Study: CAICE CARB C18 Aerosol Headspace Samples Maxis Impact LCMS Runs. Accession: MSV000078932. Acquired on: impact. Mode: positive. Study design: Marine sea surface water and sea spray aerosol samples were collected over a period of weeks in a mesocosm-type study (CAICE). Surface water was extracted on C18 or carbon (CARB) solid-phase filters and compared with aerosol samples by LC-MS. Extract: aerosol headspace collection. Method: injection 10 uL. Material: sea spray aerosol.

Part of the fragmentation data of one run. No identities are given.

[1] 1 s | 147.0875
peak_mz;Relative intensity
134.0716;2
133.1100;1
133.0706;12
132.0684;100
131.8374;1
131.0606;40
119.0611;14
111.0357;1
109.0788;2
104.0482;2
99.8968;1
94.9566;1
91.1071;1
89.9510;1
63.9612;1
56.9439;1

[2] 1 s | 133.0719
peak_mz;Relative intensity
133.0757;100
131.0599;7
123.0099;7
120.9389;5
119.0570;5
118.0580;3
116.1111;5
116.0468;4
104.0435;6
93.0535;7
92.0478;18
86.9232;3
76.9252;7
73.9133;7
56.0813;6

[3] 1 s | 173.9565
peak_mz;Relative intensity
159.0971;4
155.9971;4
155.9697;4
146.0779;5
145.0748;20
142.9545;5
140.9566;4
134.9611;6
133.0737;12
132.0682;100
131.0602;34
128.1306;5
122.9504;5
119.0613;11
114.9483;5
105.0541;4
104.0562;5
98.9709;7

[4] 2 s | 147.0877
peak_mz;Relative intensity
147.0911;42
145.0782;2
133.1015;2
133.0711;10
132.0680;100
131.0610;63
125.9363;2
119.0594;13
118.0516;2
111.0776;2
107.0549;2
104.0496;5
102.8884;2
100.9291;2
95.1155;2
87.0865;2
71.0520;2
56.0753;2

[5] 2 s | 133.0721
peak_mz;Relative intensity
133.0760;100
131.0625;8
118.0517;11
116.9290;8
116.0533;3
92.0476;34
91.9308;10

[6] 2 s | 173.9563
peak_mz;Relative intensity
160.1070;3
152.9693;4
150.9787;4
146.0858;6
145.0763;12
142.9549;5
133.0691;9
132.9557;6
132.0686;100
131.0622;18
119.0610;12
104.9664;4
104.0496;9
98.9747;7
98.1199;4
93.0689;3
91.0425;3
48.0604;3

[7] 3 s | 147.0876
peak_mz;Relative intensity
133.8862;2
133.0712;20
132.0681;100
131.9638;2
131.0603;52
120.0591;2
119.0588;12
118.0542;2
105.0661;3
104.0491;4
92.0508;2
91.0368;2
90.0321;2
87.8770;2
82.8775;2
72.0141;2
70.8962;2
49.9637;2

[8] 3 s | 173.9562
peak_mz;Relative intensity
160.9334;4
158.0880;4
152.9767;5
152.0950;5
147.0942;5
146.0831;6
145.0764;14
144.0927;5
133.9557;4
132.9579;7
132.0990;6
132.0683;100
131.0600;18
119.0612;11
118.0542;4
113.9845;4
104.9766;4
104.0476;4

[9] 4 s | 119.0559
peak_mz;Relative intensity
119.0597;100
95.9378;10
93.0497;11
92.9615;6
92.0530;8
64.0137;12
52.0199;10
46.0725;12

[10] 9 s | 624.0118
peak_mz;Relative intensity
622.0286;100
558.0168;5
541.0093;2
540.0054;11
477.9895;6
475.9940;3
457.9789;1
455.9893;3
415.9731;2
413.9764;3
393.9726;4
373.9684;1
351.9613;2
331.9534;2
269.9420;1

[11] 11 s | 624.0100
peak_mz;Relative intensity
622.0285;100
559.0229;1
558.0170;5
541.0073;2
540.0073;12
477.9909;5
475.9957;2
455.9865;4
415.9710;1
413.9790;2
393.9703;2
353.9550;1
352.9505;1
331.9560;1
289.9452;1
125.9900;1

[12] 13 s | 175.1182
peak_mz;Relative intensity
145.0757;20
133.0735;15
132.0685;100
131.0616;31
124.9298;3
122.8579;5
119.0608;6
116.9841;11
113.9740;3
105.0318;3
104.0512;4
98.9742;50
93.0134;3
92.0549;3
91.0844;4
79.9493;3
71.0974;3
58.8965;3

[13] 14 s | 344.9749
peak_mz;Relative intensity
282.9973;11
278.0164;7
272.1344;8
264.9976;10
263.9834;12
262.9828;52
261.0285;14
261.0035;12
243.0184;17
242.9819;9
241.9936;13
198.9906;7
186.9947;11
184.9905;9
105.9981;7
104.9916;100
102.9681;12
98.9740;8

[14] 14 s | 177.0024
peak_mz;Relative intensity
175.1242;57
157.0623;9
147.0948;10
145.0769;23
134.0872;12
133.0724;15
132.0676;100
131.9862;7
131.0592;60
120.0572;15
119.0614;8
119.0114;13
116.9883;8
112.0504;10
98.9758;39
96.9437;8
93.0595;13
58.0298;8

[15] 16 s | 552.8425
peak_mz;Relative intensity
506.7393;2
450.7852;2
448.7880;6
390.8581;3
388.8560;9
329.9352;3
328.9315;7
308.8503;10
307.8538;5
306.9275;4
306.8538;100
304.8863;5
248.9249;2
246.9267;20
224.8796;2
222.8815;8
166.9188;8
164.9215;31

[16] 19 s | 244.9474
peak_mz;Relative intensity
201.0417;6
184.9773;5
177.2012;5
166.9608;8
165.9166;5
165.0151;6
164.9231;100
161.0279;16
143.0425;5
142.0382;11
124.0243;6
119.0225;8
110.0993;5
104.9931;8
104.0216;6
102.9687;14
102.0213;8
101.0134;7

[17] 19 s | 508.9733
peak_mz;Relative intensity
464.8478;7
380.8555;6
366.8715;6
356.9844;7
345.9927;13
344.9880;18
322.9688;8
322.9166;7
306.8493;6
266.9777;6
263.9868;10
262.9829;100
262.8956;5
260.9597;9
186.9968;12
164.9214;12
149.0187;6
104.9918;52

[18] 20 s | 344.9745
peak_mz;Relative intensity
279.0107;10
277.0021;11
263.9726;10
262.9824;47
260.9604;10
258.9981;11
246.9328;11
220.9083;11
186.9948;11
180.9817;10
179.0352;13
176.9390;13
164.9215;16
158.8118;12
127.0639;12
105.0951;15
105.0177;10
104.9919;100

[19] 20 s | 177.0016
peak_mz;Relative intensity
175.1247;64
163.9627;6
145.0810;18
139.1801;6
134.1034;6
134.0762;5
133.0690;15
132.0683;100
131.0587;43
121.0223;5
120.0638;16
119.0657;6
119.0202;6
116.9832;6
111.8421;6
104.0539;6
98.9735;41
86.1188;6

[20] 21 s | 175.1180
peak_mz;Relative intensity
159.0926;4
158.0762;2
146.0829;4
145.0765;22
133.0737;7
132.0688;100
132.0336;2
131.0603;34
130.9055;2
125.9767;2
122.1625;2
120.8691;2
119.0601;4
116.9862;6
113.1477;3
112.9235;2
98.9741;15
90.9650;2

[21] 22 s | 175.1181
peak_mz;Relative intensity
168.9966;3
160.1024;3
159.0975;4
157.0857;4
146.0845;5
145.0763;16
134.1033;3
133.0989;4
133.0718;12
132.1690;3
132.0679;100
131.0610;20
119.0594;9
110.9982;4
104.0518;3
98.9733;11
92.0504;4
88.0059;3

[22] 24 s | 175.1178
peak_mz;Relative intensity
173.1034;4
161.0904;3
159.0898;4
156.9080;4
146.0824;7
145.0765;14
145.0137;3
134.0482;3
133.0708;18
132.0686;100
131.1310;3
131.0596;39
129.0443;4
124.9923;5
119.0614;7
92.0470;4
72.9473;4
65.9215;4

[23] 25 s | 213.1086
peak_mz;Relative intensity
211.1003;21
198.0961;7
197.0936;20
196.0891;100
195.0799;8
194.0728;5
186.1030;6
184.0884;6
181.0667;6
179.0622;9
171.0793;6
170.0756;12
169.0778;43
168.0691;6
159.0928;4
145.0771;8
132.0683;13
119.0599;4

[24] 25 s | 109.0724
peak_mz;Relative intensity
109.0763;62
107.0593;19
105.0423;10
102.0293;7
94.0638;8
93.0750;7
93.0543;33
92.0489;100
91.0372;9
90.9348;7
83.1098;7
50.0807;12

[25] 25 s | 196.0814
peak_mz;Relative intensity
180.0612;38
179.0614;27
172.0187;32
170.0857;41
169.0784;92
168.0684;53
161.9929;23
155.0645;21
153.0069;100
142.9569;34
140.0520;21
138.0915;21
136.9881;28
135.9906;32
134.9944;66
131.9979;21
111.0864;22
107.0554;27

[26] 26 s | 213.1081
peak_mz;Relative intensity
211.0995;44
210.0921;6
198.0943;7
197.0927;17
196.0885;100
195.0795;9
194.0725;10
186.1033;8
184.0883;11
181.0678;5
179.0614;10
170.0751;14
169.0770;44
168.0686;8
167.0607;8
159.0919;5
145.0765;7
132.0684;13

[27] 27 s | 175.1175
peak_mz;Relative intensity
165.9805;5
159.8384;4
159.0946;4
150.9767;4
145.0770;15
142.9805;4
133.0719;24
132.0689;100
131.0608;37
119.0587;7
113.9891;4
104.0456;4
102.9029;4
100.9973;4
95.0848;4
92.9234;4
72.9184;4
62.0952;4

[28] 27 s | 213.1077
peak_mz;Relative intensity
211.0990;68
210.0946;10
198.1002;11
197.0925;19
196.0888;100
195.0813;11
194.0733;24
186.1014;8
185.0941;9
184.0883;26
183.0825;13
171.0761;17
170.0742;13
169.0780;39
167.0606;11
159.0928;9
132.0674;11
95.0590;8

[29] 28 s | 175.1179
peak_mz;Relative intensity
158.0816;3
155.0625;4
153.0195;3
147.0876;3
146.0807;13
145.0767;26
143.0613;3
133.0714;14
132.0684;100
131.0608;22
129.1075;4
129.0194;3
119.0624;16
110.9710;4
104.0524;4
98.9746;6
68.0258;3
62.9033;3

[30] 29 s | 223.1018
peak_mz;Relative intensity
205.0977;43
188.0962;11
187.0880;64
175.0891;33
170.0818;13
169.0766;17
161.0717;22
159.0929;100
158.0873;21
157.0779;23
149.0750;13
145.0768;66
133.0739;42
132.0692;66
131.0600;63
119.0641;11
104.0513;12
98.9770;11
